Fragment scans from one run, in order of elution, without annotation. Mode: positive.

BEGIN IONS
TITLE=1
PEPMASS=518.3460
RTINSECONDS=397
104.108 594
184.074 999
185.077 67
258.112 41
500.314 244
501.316 80
END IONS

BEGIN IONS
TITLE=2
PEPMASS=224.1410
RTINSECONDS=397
79.054 69
93.071 295
100.114 65
101.950 77
105.033 170
121.065 291
137.962 43
165.055 999
165.072 269
166.058 79
166.076 43
197.098 865
198.098 131
END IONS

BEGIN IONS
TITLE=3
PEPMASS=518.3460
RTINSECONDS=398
104.108 639
105.112 47
184.074 999
185.079 61
262.126 58
263.126 712
264.129 114
335.257 44
500.313 225
501.316 78
END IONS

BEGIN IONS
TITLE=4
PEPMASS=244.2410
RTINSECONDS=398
57.070 51
62.060 837
63.063 42
71.086 75
81.070 87
83.089 45
85.103 94
95.086 196
97.100 59
109.102 205
123.117 54
164.927 43
183.175 227
226.216 323
227.200 999
228.197 70
228.210 108
229.206 41
END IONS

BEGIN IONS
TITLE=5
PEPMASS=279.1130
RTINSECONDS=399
69.071 90
81.072 162
85.066 137
95.084 212
97.103 114
98.984 111
99.044 110
108.092 90
109.099 94
120.080 97
121.103 110
123.120 275
134.104 77
147.120 130
149.134 86
154.054 71
154.906 216
155.090 96
156.904 211
177.922 313
179.918 225
180.922 83
181.910 66
195.932 875
195.966 77
197.927 999
198.926 181
199.924 286
200.201 85
201.048 344
202.051 74
205.197 180
239.238 144
239.246 65
245.226 153
263.237 83
END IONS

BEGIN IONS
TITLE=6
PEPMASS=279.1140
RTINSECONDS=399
81.069 134
93.072 79
95.086 300
98.987 65
99.045 295
107.087 61
109.103 119
111.083 105
121.100 159
123.117 137
127.077 48
127.112 59
133.101 90
135.118 50
137.133 47
147.119 124
154.906 269
155.144 51
156.900 113
161.069 47
169.157 94
177.921 188
179.917 158
184.075 47
195.932 767
196.934 53
197.926 999
199.926 59
200.924 62
201.047 247
202.046 47
205.193 106
223.205 61
245.224 57
261.219 53
263.239 46
END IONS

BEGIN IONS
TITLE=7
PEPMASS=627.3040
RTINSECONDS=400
229.155 264
234.910 532
332.879 999
332.896 579
END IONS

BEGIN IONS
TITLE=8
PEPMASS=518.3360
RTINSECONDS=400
104.108 529
123.139 77
136.932 53
184.072 999
185.077 98
251.163 53
263.128 41
335.260 179
336.256 54
383.169 40
419.336 40
481.175 69
500.320 217
501.321 64
END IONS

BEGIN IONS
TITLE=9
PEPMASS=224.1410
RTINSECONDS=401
60.079 53
79.055 59
93.070 284
100.112 60
101.950 72
119.049 50
121.065 209
122.069 45
165.055 999
166.059 81
182.963 51
197.092 77
END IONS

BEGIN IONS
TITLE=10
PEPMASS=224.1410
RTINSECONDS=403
60.082 47
79.055 106
93.067 106
93.073 233
100.114 52
121.066 297
137.964 44
138.973 61
141.937 45
165.055 999
166.060 128
197.095 56
END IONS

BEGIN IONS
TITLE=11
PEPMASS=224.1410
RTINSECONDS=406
60.081 50
79.054 79
91.056 41
93.071 368
94.073 54
100.113 79
101.951 88
102.926 53
119.046 53
121.066 361
165.055 999
166.060 120
182.960 43
END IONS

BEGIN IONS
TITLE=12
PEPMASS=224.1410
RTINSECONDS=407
58.065 40
79.056 129
93.071 320
100.115 74
101.951 93
119.051 117
121.066 387
122.068 43
137.966 41
165.055 999
166.059 78
182.961 74
END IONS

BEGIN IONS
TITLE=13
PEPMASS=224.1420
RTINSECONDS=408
79.053 75
93.071 337
100.112 87
121.065 232
165.055 999
166.059 104
END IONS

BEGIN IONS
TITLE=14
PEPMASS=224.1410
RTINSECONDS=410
79.056 85
93.070 436
100.113 104
101.950 60
102.924 76
119.050 62
121.065 307
137.964 62
138.974 45
141.937 42
165.055 999
166.059 125
END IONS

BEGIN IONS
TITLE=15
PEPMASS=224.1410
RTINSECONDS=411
60.081 44
79.055 59
93.071 266
100.112 42
119.048 58
121.066 242
137.967 52
141.937 57
165.056 999
166.060 87
END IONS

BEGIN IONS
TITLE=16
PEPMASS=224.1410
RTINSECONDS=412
79.055 60
91.055 63
93.071 382
99.969 52
100.112 68
121.065 333
165.055 999
166.057 121
END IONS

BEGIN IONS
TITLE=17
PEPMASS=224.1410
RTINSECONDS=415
79.054 140
93.071 306
100.114 107
101.950 63
119.051 70
121.066 270
137.967 66
141.935 51
165.056 999
166.058 119
207.035 57
END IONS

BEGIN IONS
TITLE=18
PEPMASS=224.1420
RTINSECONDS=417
58.065 57
79.055 96
93.070 371
101.952 48
102.926 87
119.049 44
121.066 256
165.055 999
166.060 103
207.033 214
209.038 40
END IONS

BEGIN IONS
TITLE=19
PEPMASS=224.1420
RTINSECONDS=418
79.054 87
93.070 353
100.113 82
101.951 75
121.065 271
165.056 999
166.060 78
179.132 48
182.968 52
207.033 189
208.033 81
209.030 46
END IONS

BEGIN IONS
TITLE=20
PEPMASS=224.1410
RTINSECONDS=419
79.055 53
93.071 281
99.970 53
100.112 82
101.951 80
102.929 41
119.053 76
121.067 238
165.055 999
166.058 96
207.034 43
END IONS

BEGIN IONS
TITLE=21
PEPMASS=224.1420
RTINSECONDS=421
91.052 54
93.071 337
99.973 56
100.115 52
101.950 62
102.926 62
119.049 66
121.066 397
122.069 77
137.967 65
141.936 44
165.056 999
166.058 159
182.961 40
207.032 40
END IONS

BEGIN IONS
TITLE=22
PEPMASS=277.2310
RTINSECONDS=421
67.055 46
79.055 91
81.070 72
91.052 55
91.058 54
93.071 233
94.075 64
95.087 179
99.043 89
105.070 58
107.087 204
109.101 122
119.087 119
121.102 269
123.117 78
131.085 44
133.103 80
134.108 51
135.117 472
147.117 120
149.133 253
154.905 167
156.899 96
157.111 52
161.135 87
163.149 74
175.148 48
177.919 262
179.917 67
185.130 42
195.931 999
197.927 368
201.050 96
221.156 43
235.172 57
245.226 55
END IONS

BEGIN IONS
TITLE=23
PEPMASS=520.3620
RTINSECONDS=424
104.108 606
184.074 999
185.078 55
502.329 272
503.332 76
END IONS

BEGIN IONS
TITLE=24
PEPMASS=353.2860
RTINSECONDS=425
81.070 91
95.085 101
107.087 69
109.104 49
121.102 123
123.118 105
133.101 48
135.119 158
137.133 83
149.133 178
159.117 70
163.149 78
173.136 93
174.138 46
187.148 47
243.211 230
244.218 47
261.221 999
262.226 211
279.233 94
296.294 137
312.323 41
335.259 199
336.256 40
END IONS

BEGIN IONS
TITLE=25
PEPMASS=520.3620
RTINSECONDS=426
104.108 615
105.111 49
184.074 999
185.078 64
502.330 259
503.333 78
END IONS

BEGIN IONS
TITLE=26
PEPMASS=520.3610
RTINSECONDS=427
104.108 538
184.074 999
185.075 54
502.327 256
503.331 97
END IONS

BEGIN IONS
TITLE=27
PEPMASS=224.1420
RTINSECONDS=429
79.055 88
93.071 315
94.075 62
100.113 91
102.925 42
121.065 244
165.055 999
166.059 100
182.960 49
END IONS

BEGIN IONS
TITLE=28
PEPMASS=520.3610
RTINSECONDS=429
86.098 79
97.101 41
104.107 480
184.073 999
337.276 88
343.135 51
398.108 49
502.326 149
503.335 67
END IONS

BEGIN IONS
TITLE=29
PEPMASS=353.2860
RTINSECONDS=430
81.070 75
95.087 85
107.086 66
109.102 98
121.102 91
123.117 91
131.087 65
135.118 117
137.134 48
145.103 65
147.117 60
149.134 110
159.119 96
161.133 71
163.149 89
173.133 92
177.165 47
187.149 69
233.229 46
243.211 199
244.215 56
261.222 999
262.226 192
335.260 86
END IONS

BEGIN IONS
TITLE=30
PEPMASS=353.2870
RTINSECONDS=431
81.071 83
95.086 98
107.087 64
109.102 94
121.103 93
123.118 88
131.087 40
133.102 45
135.118 114
137.134 43
145.102 48
147.118 59
149.134 103
159.118 76
161.134 55
163.149 94
173.134 93
187.149 72
233.227 41
243.211 207
244.215 45
261.222 999
262.225 199
335.259 82
END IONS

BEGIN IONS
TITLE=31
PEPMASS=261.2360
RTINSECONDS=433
67.054 82
79.056 113
81.070 139
91.056 51
93.071 245
95.084 189
105.069 174
107.085 328
109.100 113
117.072 64
118.923 73
119.086 113
121.101 440
123.117 113
131.088 150
133.102 85
135.118 443
136.932 999
140.926 108
145.103 107
147.118 271
149.133 640
150.135 63
159.120 165
161.131 258
163.149 347
173.133 150
175.150 83
177.164 57
177.959 70
187.148 217
219.177 77
221.089 50
233.225 70
243.211 680
244.214 195
END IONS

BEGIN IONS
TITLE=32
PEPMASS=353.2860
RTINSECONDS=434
81.071 114
93.071 44
95.087 120
107.086 62
109.102 98
121.102 122
123.118 120
131.085 54
135.118 148
137.133 93
145.102 59
147.117 75
149.132 77
159.116 54
163.150 66
173.132 107
187.113 79
187.148 62
243.213 211
244.214 50
261.221 999
262.225 206
315.195 109
335.257 90
END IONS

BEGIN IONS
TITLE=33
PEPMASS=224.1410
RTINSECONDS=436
79.055 97
93.070 220
100.115 76
101.953 103
121.066 347
137.965 68
165.056 999
166.058 153
END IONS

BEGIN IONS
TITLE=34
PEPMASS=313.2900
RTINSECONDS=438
71.085 79
81.069 64
83.084 44
85.103 47
123.118 40
136.932 553
187.116 150
216.898 227
234.870 89
234.907 999
256.171 43
257.246 119
268.264 42
END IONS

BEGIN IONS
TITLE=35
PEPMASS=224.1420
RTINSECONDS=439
79.055 79
93.070 430
100.114 61
101.950 100
102.931 43
107.089 44
121.067 280
138.971 56
165.055 999
END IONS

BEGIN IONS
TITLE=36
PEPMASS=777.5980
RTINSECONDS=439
184.068 277
184.078 732
265.255 369
271.085 369
339.303 524
357.296 999
425.188 310
435.755 377
436.961 548
465.233 298
651.238 473
662.447 528
663.390 349
END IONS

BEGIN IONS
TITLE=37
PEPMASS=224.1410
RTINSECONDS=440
58.067 58
79.056 102
93.071 411
101.950 75
119.049 55
121.066 239
138.973 61
165.056 999
166.060 108
182.960 43
END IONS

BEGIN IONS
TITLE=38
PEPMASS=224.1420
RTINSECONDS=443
79.055 68
93.071 234
100.112 56
101.951 44
102.926 50
119.051 45
121.065 291
141.936 43
165.055 999
166.058 111
182.961 42
END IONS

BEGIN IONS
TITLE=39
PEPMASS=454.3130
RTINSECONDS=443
85.101 162
109.100 280
120.959 173
123.112 203
133.102 162
135.115 178
145.104 162
167.039 186
175.140 170
194.164 178
213.167 207
219.171 272
223.150 160
229.052 212
243.214 170
245.160 235
270.196 170
283.278 173
313.285 999
314.271 353
315.122 160
318.837 160
323.206 165
327.270 160
333.233 212
337.215 183
343.262 248
372.172 190
372.838 241
376.207 182
398.252 167
413.274 429
417.309 335
419.325 157
437.336 430
439.086 157
END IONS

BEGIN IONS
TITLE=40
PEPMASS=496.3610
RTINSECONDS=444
104.108 600
105.111 40
184.074 999
185.077 62
478.329 280
479.334 78
END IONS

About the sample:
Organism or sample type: Camellia sinensis
Sample: material: green tea
Study: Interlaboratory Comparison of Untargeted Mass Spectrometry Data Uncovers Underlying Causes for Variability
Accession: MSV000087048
